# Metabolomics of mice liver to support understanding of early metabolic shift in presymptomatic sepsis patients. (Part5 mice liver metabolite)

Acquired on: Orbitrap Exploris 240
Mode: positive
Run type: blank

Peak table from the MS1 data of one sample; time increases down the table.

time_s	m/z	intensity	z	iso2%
121	267.896	1.8e4	-	-
121	150.969	1.8e5	-	-
121	103.979	2.2e4	-	-
130	88.076	2.5e5	-	-
131	106.086	1.7e5	-	-
135	185.185	3.8e4	-	-
143	137.970	8.6e4	-	-
143	152.107	3.2e4	-	-
143	88.968	1.8e4	-	-
144	306.895	2.3e4	-	-
149	90.964	2.2e4	-	-
150	177.972	2.8e4	-	-
151	99.964	2.1e4	-	-
152	349.811	2.0e4	-	-
157	104.071	1.3e5	-	-
159	462.727	1.8e4	-	-
161	264.891	1.7e4	-	-
166	481.725	3.9e4	-	-
172	97.966	4.6e4	-	-
172	176.000	2.6e4	-	-
172	93.980	2.1e4	-	-
172	88.112	2.1e4	-	-
175	266.912	2.4e4	-	-
175	366.798	1.8e4	-	-
176	116.962	3.9e4	-	-
176	192.159	2.9e4	-	-
177	246.862	5.9e4	-	-
178	487.838	1.8e4	-	-
180	261.894	4.2e4	-	-
180	133.974	2.9e4	-	-
180	262.892	1.9e4	-	-
181	217.884	2.5e4	-	-
186	262.877	5.2e4	-	-
189	464.722	6.5e4	1	-
191	263.876	1.9e4	-	-
192	139.965	3.3e4	-	-
192	263.889	2.7e5	-	-
192	316.797	2.0e4	-	-
193	281.899	9.9e4	-	-
195	318.792	7.6e4	-	-
